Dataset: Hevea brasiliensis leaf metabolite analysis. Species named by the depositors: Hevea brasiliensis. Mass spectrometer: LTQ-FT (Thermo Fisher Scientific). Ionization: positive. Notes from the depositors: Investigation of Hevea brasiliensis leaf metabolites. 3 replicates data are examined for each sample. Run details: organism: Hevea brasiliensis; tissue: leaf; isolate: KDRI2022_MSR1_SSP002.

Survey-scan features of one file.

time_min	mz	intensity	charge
8.82	631.263	6.9e3	-
8.90	308.084	4.9e3	-
8.93	1123.648	6.1e3	-
8.93	381.036	5.1e3	-
9.01	308.091	1.3e4	1
9.01	553.595	5.4e3	-
9.01	311.001	4.5e3	-
9.01	266.233	4.2e3	-
9.03	379.039	1.1e4	-
9.16	377.041	2.0e4	-
9.16	469.354	1.1e4	-
9.22	311.995	1.2e4	-
9.22	540.947	5.5e3	-
9.24	380.032	2.5e4	-
9.24	423.008	2.1e4	-
9.24	232.521	6.1e3	-
9.24	755.064	5.1e3	-
9.27	643.034	1.0e4	-
9.27	444.990	5.1e3	-
9.27	451.007	5.0e3	-
9.27	422.996	4.3e3	-
9.27	464.034	4.3e3	-
9.29	429.025	1.8e4	-
9.29	256.043	7.6e3	-
9.29	438.980	7.5e3	-
9.29	404.034	7.1e3	-
9.29	659.000	5.9e3	-
9.29	405.208	3.8e3	-
9.32	232.521	7.3e3	-
9.32	309.995	6.8e3	-
9.34	823.292	5.1e3	-
9.37	308.021	1.7e4	-
9.37	664.106	1.2e4	-
9.37	664.087	9.6e3	1
9.37	686.099	7.0e3	-
9.37	408.045	6.5e3	-
9.37	332.059	3.9e3	-
9.37	665.016	3.7e3	-
9.39	377.042	2.3e4	-
9.39	311.995	1.3e4	-
9.39	304.641	8.5e3	-
9.39	313.035	5.7e3	-
9.39	753.067	5.6e3	-
9.39	464.035	4.6e3	-
9.42	544.082	8.5e3	-
9.44	539.620	6.6e3	-
9.44	500.102	6.5e3	-
9.44	404.536	5.7e3	-
9.44	359.746	4.6e3	-
9.47	438.980	1.3e4	-
9.47	308.523	6.7e3	-
9.47	232.521	6.3e3	-
9.47	307.511	6.0e3	-
9.47	811.904	3.7e3	-
9.50	615.011	2.5e4	1
9.50	807.048	2.3e4	-
9.50	407.032	2.2e4	1
9.50	807.021	2.0e4	1
9.50	599.058	1.8e4	1
9.50	215.013	1.7e4	-
9.50	215.015	1.6e4	-
9.50	210.058	1.5e4	-
9.50	210.060	1.4e4	-
9.50	308.015	1.2e4	-
9.50	500.042	1.1e4	-
9.50	307.518	9.7e3	-
9.50	404.024	9.5e3	-
9.50	256.038	9.4e3	-
9.50	308.019	8.5e3	-
9.50	1037.036	7.2e3	-
9.50	215.018	6.3e3	-
9.50	403.520	5.7e3	-
9.50	256.041	5.5e3	-
9.50	829.028	5.2e3	-
9.50	402.077	5.2e3	-
9.50	1103.702	4.1e3	-
9.53	571.046	1.8e4	-
9.53	637.017	1.4e4	-
9.53	453.122	1.2e4	-
9.53	661.114	1.1e4	-
9.53	519.022	9.7e3	-
9.53	380.023	8.4e3	-
9.53	409.019	6.5e3	-
9.53	906.429	6.3e3	2
9.53	319.100	5.8e3	-
9.53	304.634	5.8e3	-
9.53	256.139	5.8e3	-
9.53	429.013	5.4e3	-
9.53	381.036	5.3e3	-
9.53	305.142	4.2e3	-
9.53	402.084	4.2e3	-
9.53	626.279	4.0e3	-
9.53	429.021	3.9e3	-
9.53	382.029	3.8e3	-
9.53	829.002	3.7e3	-
9.57	643.035	9.0e3	-
9.57	851.027	8.3e3	-
9.63	332.134	1.6e4	-
9.65	553.594	4.9e3	-
9.65	753.067	4.1e3	-
9.65	332.127	3.9e3	-
9.68	256.139	6.5e3	-
9.70	405.206	4.2e3	-
9.70	305.142	4.2e3	-
9.73	1123.647	5.1e3	-
9.73	608.268	4.1e3	-
9.73	261.090	3.7e3	-
9.75	261.095	1.4e4	-
9.75	249.207	5.4e3	-
9.75	261.093	4.4e3	-
9.78	311.001	5.9e3	-
9.81	607.265	1.6e4	-
9.81	379.039	1.3e4	-
9.81	304.641	9.3e3	2
9.81	236.184	8.5e3	-
9.81	540.612	6.6e3	-
9.81	304.634	6.4e3	-
9.83	271.188	1.1e4	-
9.83	311.995	1.0e4	-
9.83	553.261	9.5e3	-
9.83	491.335	5.1e3	-
9.83	309.004	4.5e3	-
9.86	261.095	8.1e3	-
9.86	266.233	4.2e3	-
9.86	405.208	4.0e3	-
9.89	470.357	4.1e3	-
9.96	613.159	4.3e3	-
9.99	271.188	1.2e4	-
10.02	288.105	9.4e3	-
10.02	380.023	6.2e3	-
10.02	307.083	5.0e3	-
10.02	405.459	3.6e3	-
10.04	469.353	1.3e4	-
10.07	491.335	4.7e3	-
10.07	405.208	4.1e3	-
10.15	249.206	4.9e3	-
10.17	382.029	3.9e3	-
10.17	266.233	3.7e3	-
10.20	377.042	1.8e4	-
10.20	469.354	1.1e4	-
10.20	304.634	5.5e3	-
10.29	249.206	7.3e3	-
10.32	843.456	5.9e3	-
10.37	304.641	8.4e3	-
10.37	272.110	3.7e3	-
10.40	491.335	5.7e3	-
10.67	304.641	8.2e3	2
10.67	818.984	5.7e3	-
10.67	1124.648	4.0e3	-
10.69	235.183	4.4e3	-
10.72	309.004	4.7e3	-
10.75	405.208	4.6e3	2
10.75	405.459	4.4e3	-
10.75	405.196	3.9e3	-
10.85	469.354	1.2e4	1
10.85	266.233	5.1e3	-
10.88	309.004	4.2e3	-
10.91	304.634	7.8e3	-
10.91	405.197	4.1e3	2
10.94	377.042	2.2e4	1
10.94	821.908	1.2e4	-
10.94	311.995	1.2e4	-
10.94	814.989	1.0e4	-
10.94	816.986	1.0e4	-
10.94	304.641	1.0e4	2
10.94	553.261	9.6e3	3
10.94	631.263	9.3e3	1
10.94	236.184	6.9e3	-
10.94	540.947	5.3e3	-
10.94	470.357	5.2e3	-
10.94	822.409	5.2e3	-
10.94	405.208	4.9e3	-
10.94	812.992	4.5e3	-
10.94	382.029	4.1e3	-
10.94	610.299	3.7e3	-
10.99	309.004	3.9e3	-
11.07	271.188	1.2e4	1
11.07	311.001	3.8e3	-
11.10	236.184	7.5e3	1
11.21	379.039	1.1e4	-
11.32	377.042	1.8e4	-
11.32	405.208	4.5e3	2
11.38	311.995	1.0e4	-
11.43	540.612	7.6e3	-
11.43	249.206	5.8e3	-
11.43	811.904	4.8e3	-
11.43	470.357	4.2e3	-
11.47	271.188	1.4e4	-
11.47	304.641	7.9e3	2
11.47	304.634	5.9e3	-
11.47	309.004	4.1e3	-
11.47	311.001	3.9e3	-
11.50	1123.647	6.3e3	-
11.55	377.042	2.0e4	-
11.55	380.023	7.7e3	-
11.57	311.995	1.0e4	1
11.57	304.634	6.5e3	-
11.61	236.185	5.7e3	-
11.66	304.641	9.2e3	-
11.66	236.184	7.2e3	-
11.66	381.036	6.3e3	-
11.66	405.208	5.5e3	-
11.66	309.004	4.6e3	-
11.66	570.325	4.6e3	-
11.77	305.136	4.1e3	-
11.79	249.206	6.5e3	-
11.79	266.233	4.2e3	-
11.85	236.184	7.5e3	-
11.85	612.209	4.0e3	-
11.85	570.325	3.7e3	-
11.91	843.456	1.2e4	1
11.91	304.640	9.4e3	2
11.91	470.357	4.5e3	-
11.91	382.029	3.8e3	-
11.94	271.189	9.2e3	-
11.94	405.459	4.8e3	-
11.94	305.136	4.6e3	-
11.99	309.004	3.8e3	-
12.05	271.188	1.3e4	-
12.05	405.197	3.8e3	-
12.07	304.641	9.4e3	-
12.27	377.041	1.6e4	-
12.27	304.641	7.4e3	-
12.35	379.038	1.3e4	-
12.38	696.235	1.2e4	1
12.38	491.336	6.7e3	1
12.44	271.188	1.4e4	1
12.44	311.995	8.7e3	-
12.44	532.181	4.5e3	-
12.44	309.004	4.3e3	-
12.44	532.168	4.3e3	1
12.44	405.459	3.7e3	-
12.44	470.357	3.7e3	-
12.44	562.342	3.7e3	-
12.47	379.038	1.3e4	-
12.47	304.641	9.2e3	-
12.47	304.634	6.7e3	-
12.47	559.125	6.4e3	-
12.47	599.113	5.3e3	-
12.47	236.185	5.3e3	-
12.47	537.123	4.1e3	-
12.47	553.930	3.8e3	-
12.50	1123.647	5.1e3	-
12.50	405.208	4.3e3	2
12.55	843.456	8.2e3	1
12.55	646.255	5.9e3	1
12.55	305.144	4.1e3	-
12.55	382.029	3.7e3	-
12.71	539.158	5.4e3	-
12.71	811.905	4.8e3	-
12.74	311.995	1.1e4	-
12.74	709.180	7.8e3	-
12.74	1124.648	4.5e3	-
12.74	534.203	4.3e3	-
12.76	236.184	8.4e3	-
12.76	405.458	4.3e3	-
12.81	266.233	3.6e3	-
12.84	377.042	2.4e4	-
12.84	704.225	6.0e3	1
12.84	405.208	4.0e3	-
12.92	235.183	4.0e3	-
12.95	553.930	4.8e3	-
12.95	664.230	3.7e3	-
12.98	469.354	1.4e4	-
12.98	311.001	3.7e3	-
13.00	377.042	2.3e4	-
13.00	379.039	1.5e4	-
13.00	304.641	9.2e3	2
13.00	540.612	7.3e3	-
13.00	304.634	6.7e3	-
13.00	249.206	5.9e3	-
13.00	814.989	5.8e3	-
13.00	574.224	4.3e3	-
13.00	275.110	3.7e3	-
13.03	348.111	8.1e3	-
13.03	816.986	6.0e3	1
13.03	405.208	4.1e3	2
13.09	553.262	9.6e3	-
13.09	304.642	8.7e3	2
13.09	405.459	3.7e3	-
13.09	311.001	3.7e3	-
13.12	348.111	1.3e4	-
13.12	305.136	4.1e3	-
13.12	266.233	4.1e3	-
13.14	271.189	8.7e3	-
13.20	394.170	8.2e3	-
13.25	671.201	7.0e3	-
13.25	666.245	5.0e3	-
13.28	373.147	5.6e3	-
13.28	328.160	4.4e3	-
13.28	311.001	4.2e3	-
13.31	461.097	1.0e4	-
13.31	491.336	7.8e3	-
13.31	395.174	7.3e3	-
13.31	249.206	6.7e3	-
13.31	304.635	5.8e3	-
13.31	363.126	4.5e3	-
13.31	470.357	4.1e3	-
13.34	399.116	1.3e4	-
13.34	328.160	6.8e3	-
13.34	394.160	6.3e3	1
13.34	333.116	5.3e3	-
13.34	467.114	4.9e3	-
13.36	399.122	9.3e3	-
13.36	775.264	5.9e3	-
13.39	731.201	5.5e3	-
13.39	399.132	3.7e3	-
13.42	356.067	9.8e3	-
13.45	485.021	6.1e3	-
13.48	355.060	1.5e4	-
13.48	271.188	1.4e4	1
13.48	249.206	7.3e3	-
13.48	304.634	6.6e3	-
13.48	405.459	5.1e3	-
13.48	405.208	4.5e3	-
13.48	311.001	4.4e3	-
13.48	463.039	3.7e3	-
13.50	355.055	1.9e4	1
13.50	621.164	1.4e4	-
13.50	350.100	1.2e4	-
13.50	350.105	9.8e3	-
13.50	304.641	9.4e3	2
13.50	682.183	9.2e3	-
13.50	307.994	9.2e3	-
13.50	284.134	8.8e3	-
13.50	247.558	7.7e3	-
13.50	417.034	7.0e3	-
13.50	687.127	6.1e3	-
13.50	305.142	6.0e3	-
13.50	687.107	5.1e3	1
13.50	423.051	5.0e3	-
13.50	637.129	4.7e3	-
13.50	289.083	4.1e3	-
13.50	941.356	4.0e3	-
13.50	749.108	3.7e3	-
13.53	432.148	2.4e4	1
13.53	427.192	1.6e4	1
13.53	379.039	1.6e4	-
13.53	485.022	5.2e3	-
13.53	458.061	4.2e3	-
13.53	352.055	3.9e3	-
13.56	811.904	6.0e3	-
13.56	432.143	4.5e3	-
13.56	405.208	4.3e3	-
13.56	432.135	3.9e3	-
13.59	309.004	4.8e3	-
13.61	348.111	4.1e3	-
13.72	311.001	4.3e3	-
13.75	304.641	8.8e3	-
13.75	304.634	6.4e3	-
13.75	405.207	4.2e3	-
13.78	383.145	8.0e3	-
13.78	405.459	3.8e3	-
13.81	377.042	2.0e4	1
13.81	381.036	5.8e3	-
13.81	309.004	5.1e3	-
13.89	275.110	1.0e4	-
13.94	608.268	4.6e3	-
13.97	335.131	1.4e4	-
13.97	304.641	8.2e3	2
13.97	309.004	3.7e3	-
14.00	271.189	8.0e3	-
14.03	1123.646	5.7e3	-
14.09	405.208	4.8e3	-
14.09	266.233	4.3e3	-
14.11	377.042	2.4e4	-
14.11	469.354	1.4e4	1
14.11	379.039	1.3e4	-
14.11	304.634	7.1e3	-
14.11	405.459	4.2e3	-
14.11	309.004	4.1e3	-
14.11	415.198	3.8e3	-
14.11	208.039	3.7e3	-
14.14	481.106	8.3e3	-
14.17	540.947	5.3e3	-
14.20	491.335	6.7e3	-
14.20	249.206	6.0e3	-
14.20	814.989	5.7e3	1
14.20	348.129	4.2e3	-
14.23	424.181	8.7e3	-
14.28	429.137	1.3e4	1
14.28	461.093	4.9e3	-
14.31	427.192	7.6e3	-
14.31	381.036	6.2e3	-
14.31	298.150	5.1e3	-
14.36	309.004	5.1e3	-
14.39	461.097	1.9e4	1
14.39	399.122	1.8e4	1
14.39	379.038	1.3e4	-
14.39	467.114	9.9e3	-
14.39	816.986	7.0e3	-
14.39	529.084	6.2e3	-
14.39	775.249	4.3e3	-
14.39	405.459	4.0e3	-
14.39	236.181	3.8e3	-
14.41	399.116	2.4e4	1
14.41	775.265	1.7e4	-
14.41	394.160	1.3e4	-
14.41	394.167	1.0e4	-
14.41	1007.400	4.3e3	-
